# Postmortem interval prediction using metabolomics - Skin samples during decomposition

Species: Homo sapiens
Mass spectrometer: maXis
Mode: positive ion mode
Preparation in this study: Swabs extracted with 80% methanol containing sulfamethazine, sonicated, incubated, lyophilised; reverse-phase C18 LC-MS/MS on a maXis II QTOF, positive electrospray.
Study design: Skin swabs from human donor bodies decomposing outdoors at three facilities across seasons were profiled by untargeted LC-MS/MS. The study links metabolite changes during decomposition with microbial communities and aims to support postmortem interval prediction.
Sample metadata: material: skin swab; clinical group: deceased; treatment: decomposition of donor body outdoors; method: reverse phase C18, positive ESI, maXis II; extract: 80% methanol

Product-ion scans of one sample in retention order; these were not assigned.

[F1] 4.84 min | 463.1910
strong (>30%): 463.1936
medium (5-30%): 461.2804 461.2287 355.0956 347.0944 276.1904 272.0986 251.0782 157.1308 104.0574

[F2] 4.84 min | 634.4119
strong (>30%): 631.4398 415.2185 413.2022 337.0937 337.0641 321.2008 319.1624 267.0522 193.0492 167.0632

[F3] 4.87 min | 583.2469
strong (>30%): 338.1038 337.1002 241.1795
medium (5-30%): 581.3660 581.3176 551.3794 337.0259 269.1347 268.1598 163.0772

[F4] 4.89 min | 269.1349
strong (>30%): 269.1341
medium (5-30%): 267.1414 253.2207 251.2108 235.1642 225.1362 215.1757 209.1207 209.0960 157.0645

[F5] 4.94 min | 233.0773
strong (>30%): 233.0749
medium (5-30%): 217.1124 197.0105 179.9944 169.1628 163.0311 131.0021 95.0890

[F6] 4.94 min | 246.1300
strong (>30%): 171.1347
medium (5-30%): 233.0573 227.1102 189.0361 183.0463 173.1386 172.1478 172.0921 152.0633 107.0340

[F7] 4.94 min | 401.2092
strong (>30%): 399.3058 343.2182 275.0998 250.1525 246.1116 183.0791 176.0842 171.1335 163.0740 97.1047

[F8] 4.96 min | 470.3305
strong (>30%): 470.3274 171.1381
medium (5-30%): 454.3011 453.3061 261.1098 172.1385
weak (<5%): 453.2428

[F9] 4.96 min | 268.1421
strong (>30%): 171.1346
medium (5-30%): 268.1442 251.0771 234.0882 233.0620 207.0462 189.0461 172.1378 113.0958 105.0247

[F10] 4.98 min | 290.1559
strong (>30%): 277.0955 251.0746 233.0720 227.1095 207.0562 189.0413 174.0733 171.1343
medium (5-30%): 232.0618 145.0260

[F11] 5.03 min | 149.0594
strong (>30%): 149.0617
medium (5-30%): 105.0333

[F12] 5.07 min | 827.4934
strong (>30%): 827.4913
medium (5-30%): 171.1305
weak (<5%): 824.5292 823.5500 683.3704 616.3392 439.2206 419.9242 399.2149 331.1870

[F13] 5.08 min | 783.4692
strong (>30%): 783.4641 781.3260
medium (5-30%): 781.2169 779.5412 722.3107 722.2878 721.3046 662.2939 265.1526 221.1073

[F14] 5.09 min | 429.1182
strong (>30%): 429.1128 193.0499
medium (5-30%): 427.2673 386.1038 385.0847 359.0711 262.2103 237.0766 221.1544 149.0206

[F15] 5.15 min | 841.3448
strong (>30%): 841.3394
medium (5-30%): 782.3106 781.3099 721.2937 661.2804 602.2265 481.1806 339.1868 205.1209 181.1029

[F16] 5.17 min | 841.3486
strong (>30%): 841.3368
medium (5-30%): 839.5266 782.2493 781.2923 722.2924 661.2849 340.1946 293.2144 183.1117 101.0648

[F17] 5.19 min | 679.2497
strong (>30%): 677.4019 365.1353 337.1068
medium (5-30%): 677.3306 438.1902 437.1889 367.1570 366.1263 365.2029 338.0973

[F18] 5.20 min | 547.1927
strong (>30%): 337.1048
medium (5-30%): 545.3307 415.2292 347.1651 339.2156 338.0931 337.2530 335.1901 310.2370 261.1091

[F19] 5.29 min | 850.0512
strong (>30%): 850.0605 808.0081 807.9684
medium (5-30%): 809.0298 808.9908 807.8571 675.9834 563.9111 359.9079 227.1263

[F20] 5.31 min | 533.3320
strong (>30%): 531.3622 530.3657
medium (5-30%): 530.2618 321.1114 262.1308 173.0778
weak (<5%): 530.1234 291.1808 261.1252 183.1037

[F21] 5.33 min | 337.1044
strong (>30%): 337.1004 335.2165
medium (5-30%): 335.1512
weak (<5%): 335.1194 261.1284 235.1448 228.1995 196.8204 109.0710 98.9869

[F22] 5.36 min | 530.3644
strong (>30%): 530.3679
medium (5-30%): 528.3347 455.3484 317.1469 261.0810 238.1234 217.1439 215.0926 111.0340 85.0708

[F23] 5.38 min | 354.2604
strong (>30%): 354.2556
medium (5-30%): 239.1907 215.1771 214.9945 156.0676 149.0556 106.9796 106.0360 105.0586 97.0671

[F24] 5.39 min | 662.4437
strong (>30%): 662.4398 660.4601 659.4011 335.2239 333.1763
medium (5-30%): 375.2215 323.1787 249.1521 204.9744 81.0349

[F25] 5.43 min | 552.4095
strong (>30%): 552.4091 226.2153
medium (5-30%): 370.2362 227.2208 149.0589

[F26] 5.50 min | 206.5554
strong (>30%): 197.0146 105.0340
medium (5-30%): 204.0451 189.1635 178.9923 171.0750 114.0980 109.1041 85.1023 78.8726

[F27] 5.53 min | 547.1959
strong (>30%): 338.1065 337.1056
medium (5-30%): 545.2971 337.0325 233.0790

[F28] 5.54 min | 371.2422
strong (>30%): 371.2379
medium (5-30%): 227.1333 189.1102 171.1005 127.1126 97.0970
weak (<5%): 369.2637 149.0542 149.0253 125.0989

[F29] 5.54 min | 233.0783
strong (>30%): 233.0765
medium (5-30%): 221.0683 217.1912 210.9735 147.1205
weak (<5%): 95.0878

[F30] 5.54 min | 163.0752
strong (>30%): 163.0788 105.0372
weak (<5%): 105.0949

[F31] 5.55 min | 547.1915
strong (>30%): 338.1107 337.1039
medium (5-30%): 545.2755 337.1958 233.0736
weak (<5%): 300.2163 261.1060 235.2097

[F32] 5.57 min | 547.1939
strong (>30%): 338.1105 337.1003
medium (5-30%): 545.3251 544.3481 233.0806 227.1974 183.1513
weak (<5%): 492.3400 305.2499 169.0160

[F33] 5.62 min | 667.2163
strong (>30%): 337.1053
medium (5-30%): 665.3369 569.3762 353.2043 336.1854 251.0766 233.0799 209.1057 179.0995 167.0869

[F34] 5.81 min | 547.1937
strong (>30%): 337.1049
medium (5-30%): 545.3074 544.3579 363.2029 338.1076 233.0672 227.2066
weak (<5%): 545.3484 281.1560 194.1519

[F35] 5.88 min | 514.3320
strong (>30%): 514.3395
medium (5-30%): 512.3400 512.2773 511.3398 363.1659 333.1801 294.2196 200.0883 143.1051 124.0736

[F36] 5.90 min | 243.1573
strong (>30%): 243.1571
medium (5-30%): 207.1060 189.1557 184.1709 183.1822 180.1645 165.0765 124.1186 123.0802 97.1015

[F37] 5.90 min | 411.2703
strong (>30%): 411.2682 295.1434 255.1211 161.1250
medium (5-30%): 365.1411 317.2737 197.0296 159.0994 95.0814 93.0707

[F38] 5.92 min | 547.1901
strong (>30%): 337.1018
medium (5-30%): 545.3369 545.2748 338.1036 337.1869 233.0808
weak (<5%): 338.0461

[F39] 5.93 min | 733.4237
strong (>30%): 730.4545 451.2369 437.1912 402.3266 393.1989 338.1002 321.2354 227.1903 213.1900 133.0861

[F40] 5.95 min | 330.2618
strong (>30%): 149.0628 130.0882
medium (5-30%): 227.1794 169.0886 150.0663 149.0182 131.0924 131.0790 130.0582 106.0922

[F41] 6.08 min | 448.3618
strong (>30%): 448.3616 254.2466
medium (5-30%): 255.2494

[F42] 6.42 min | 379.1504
strong (>30%): 379.1449
medium (5-30%): 377.3128 321.1894 319.2096 261.0917 227.2005 135.1213 98.9852
weak (<5%): 229.2096 109.1056

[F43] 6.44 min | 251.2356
strong (>30%): 251.2339
medium (5-30%): 241.0217 225.1709 217.1894 154.1341 154.0914 129.0961 121.0984 109.1044 109.0910

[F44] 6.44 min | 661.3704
strong (>30%): 365.1332
medium (5-30%): 366.1389 337.1031 227.1988
weak (<5%): 338.1058

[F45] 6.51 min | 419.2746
strong (>30%): 419.2755 227.2027 163.0786
medium (5-30%): 401.1996 345.1729 301.1443 197.0118 187.0225 164.0784 105.0356

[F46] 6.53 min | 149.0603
strong (>30%): 149.0583 105.0359

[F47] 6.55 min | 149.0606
strong (>30%): 149.0592
medium (5-30%): 105.0363

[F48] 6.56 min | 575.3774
strong (>30%): 575.3776 163.0765
medium (5-30%): 365.1330 341.0948 337.1013 261.1064 221.1129 193.0854 149.0584 105.0344

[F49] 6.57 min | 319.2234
strong (>30%): 319.2206
weak (<5%): 283.0140 279.2265 207.0277 201.0939 181.0595 150.0547 149.0587 116.0709 98.9888

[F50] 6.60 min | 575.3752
strong (>30%): 575.3693
medium (5-30%): 573.3693 366.1360 365.1333 337.1012 163.0759 133.0859
weak (<5%): 338.1061 261.1155 233.0776

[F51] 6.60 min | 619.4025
strong (>30%): 619.4006
medium (5-30%): 323.2307 98.9847
weak (<5%): 617.3830 616.3979 419.2101 321.2392 320.2210 319.2334 183.1342

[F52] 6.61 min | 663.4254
strong (>30%): 663.4264 365.1351
medium (5-30%): 661.4357 367.1347 366.1309 319.2180
weak (<5%): 337.2192 337.0886 177.1114 163.0788

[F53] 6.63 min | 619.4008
strong (>30%): 619.4074
medium (5-30%): 323.2371 321.2407 320.2318 319.2250 211.1023 98.9842
weak (<5%): 617.5140 297.2418 171.1332

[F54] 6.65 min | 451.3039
strong (>30%): 419.2924 277.2161 255.2445 207.1007 93.0662
medium (5-30%): 433.3065 431.2637 227.2012 169.0437 111.0506

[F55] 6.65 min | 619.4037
strong (>30%): 619.4020 321.2386 319.2218
medium (5-30%): 323.2367 322.2455 320.2312 211.1109 98.9862
weak (<5%): 617.3884 540.0176

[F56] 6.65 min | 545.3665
strong (>30%): 545.3610 543.3539
medium (5-30%): 543.4023 415.2416 337.1103 311.2205 247.2093 228.1217 227.1240 189.1022

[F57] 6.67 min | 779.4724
strong (>30%): 779.4784
medium (5-30%): 777.4854 776.5329 693.9713
weak (<5%): 775.4373 737.0471 735.9822 337.2463 314.1517 227.1971

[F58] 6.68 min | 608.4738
strong (>30%): 608.4753 282.2781
medium (5-30%): 283.2816

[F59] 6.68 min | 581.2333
strong (>30%): 581.2414 564.4502 282.2799
medium (5-30%): 579.3040 566.4469 565.4541 564.3665 451.2243 283.2828 261.1046

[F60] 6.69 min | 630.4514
strong (>30%): 630.4539
weak (<5%): 628.4298 534.4016 351.2470 337.0848 333.2440 293.1990 255.2167 213.1406 107.0883
